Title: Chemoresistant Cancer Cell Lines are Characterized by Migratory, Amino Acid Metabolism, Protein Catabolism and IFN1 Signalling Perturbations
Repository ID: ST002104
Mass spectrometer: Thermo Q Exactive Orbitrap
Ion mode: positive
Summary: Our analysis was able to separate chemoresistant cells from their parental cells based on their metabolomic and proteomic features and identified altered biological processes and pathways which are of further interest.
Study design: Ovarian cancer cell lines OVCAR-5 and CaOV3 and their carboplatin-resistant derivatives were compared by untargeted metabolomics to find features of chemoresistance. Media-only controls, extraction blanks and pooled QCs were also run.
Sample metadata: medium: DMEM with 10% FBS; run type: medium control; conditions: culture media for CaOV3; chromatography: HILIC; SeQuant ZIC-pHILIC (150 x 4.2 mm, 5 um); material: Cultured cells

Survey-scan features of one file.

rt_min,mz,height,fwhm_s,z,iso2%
8.92,255.0974,2.0e6,11,-,-
8.92,250.1397,1.2e6,13,-,-
8.92,462.3501,1.0e6,33,-,-
8.92,356.2789,9.2e5,28,-,-
8.92,279.1593,6.8e5,18,-,-
8.93,86.0600,1.8e6,9,-,-
8.93,144.9380,1.6e6,48,-,-
8.93,239.1389,6.9e5,17,-,-
8.95,95.0605,1.5e6,35,-,-
8.95,330.1236,1.3e6,23,-,-
8.95,350.1211,1.1e6,14,-,-
8.95,265.8868,9.8e5,17,-,-
8.95,146.9342,8.1e5,35,-,-
8.96,312.1056,1.6e6,11,-,-
8.96,356.8177,1.2e6,15,-,-
8.96,144.1026,1.1e6,24,-,-
8.96,175.1192,1.0e6,29,-,-
8.96,156.0768,9.0e5,44,-,-
8.96,276.1441,7.8e5,15,-,-
8.96,145.8679,7.2e5,10,-,-
8.98,285.8169,1.7e6,50,-,-
8.98,267.8852,1.0e6,12,-,-
8.98,217.0334,1.0e6,12,-,-
8.98,424.7418,7.3e5,6,-,-
8.98,136.0621,7.2e5,15,-,-
8.98,358.8157,6.8e5,11,-,-
9.00,182.1023,2.0e6,15,-,-
9.00,132.9647,1.5e6,65,-,-
9.00,159.0764,1.4e6,15,-,-
9.00,160.0968,1.2e6,19,-,-
9.00,153.8595,9.5e5,29,-,-
9.00,231.1339,7.1e5,7,-,-
9.01,144.9976,2.7e6,27,-,-
9.01,200.0921,1.8e6,43,-,-
9.01,128.0708,1.7e6,34,-,-
9.01,165.0757,1.3e6,13,-,-
9.01,146.9962,1.2e6,32,-,-
9.01,354.8195,9.9e5,12,-,-
9.01,374.7492,7.0e5,35,-,-
9.03,146.9925,2.1e6,178,-,-
9.03,100.1122,7.1e5,13,-,-
9.03,445.7504,6.8e5,9,-,-
9.04,146.9898,1.9e6,60,-,-
9.04,147.0846,1.4e6,12,-,-
9.04,130.0498,7.1e5,13,-,-
9.06,86.0601,2.9e6,10,-,-
9.06,150.1125,2.5e6,17,-,-
9.06,237.0869,2.0e6,14,-,-
9.06,192.0518,7.1e5,21,-,-
9.07,139.0425,1.2e6,11,-,-
9.07,233.8907,6.9e5,10,-,-
9.09,146.9707,1.6e6,12,-,-
9.09,147.0278,8.2e5,77,-,-
9.09,351.2506,7.3e5,22,-,-
9.10,178.1075,1.1e6,20,-,-
9.10,190.1077,1.0e6,23,-,-
9.10,236.0729,9.6e5,7,-,-
9.10,166.9803,7.8e5,25,-,-
9.10,146.9646,7.7e5,7,-,-
9.10,103.9516,7.4e5,6,-,-
9.10,123.9550,7.0e5,26,-,-
9.12,162.9846,2.4e6,33,-,-
9.12,244.8785,2.1e6,19,-,-
9.12,146.1177,1.1e6,25,-,-
9.12,235.0803,1.0e6,17,-,-
9.12,145.8700,6.9e5,11,-,-
9.13,123.9645,2.6e6,81,-,-
9.13,213.0594,1.9e6,11,-,-
9.13,215.0354,1.4e6,22,-,-
9.13,246.8763,1.2e6,7,-,-
9.13,412.7827,8.0e5,38,-,-
9.13,128.9535,6.9e5,19,-,-
9.15,191.0777,2.0e6,11,-,-
9.15,242.8805,1.9e6,22,-,-
9.15,144.9350,1.7e6,42,-,-
9.15,445.1652,1.1e6,18,-,-
9.16,241.1546,1.9e6,18,-,-
9.16,121.9581,1.3e6,51,-,-
9.16,244.0140,1.0e6,40,-,-
9.16,272.2332,7.6e5,17,-,-
9.16,335.8093,7.0e5,13,-,-
9.16,195.1228,6.9e5,34,-,-
9.19,144.9636,3.1e6,11,-,-
9.19,146.9606,1.3e6,39,-,-
9.19,131.9617,8.1e5,31,-,-
9.19,139.0181,6.8e5,22,-,-
9.21,141.1136,2.6e6,66,-,-
9.21,218.1024,1.7e6,40,-,-
9.21,369.1115,8.3e5,20,-,-
9.22,166.0726,1.8e6,13,-,-
9.22,100.1121,6.5e5,5,-,-
9.24,316.9109,7.6e5,9,-,-
9.27,145.0017,3.0e6,6,-,-
9.27,144.9666,2.7e6,17,-,-
9.27,114.0999,2.3e6,15,-,-
9.27,146.9645,1.2e6,4,-,-
9.27,113.4524,1.1e6,15,-,-
9.28,349.2645,3.6e6,46,-,-
9.28,114.0349,3.4e6,13,-,-
9.28,340.2383,2.4e6,12,-,-
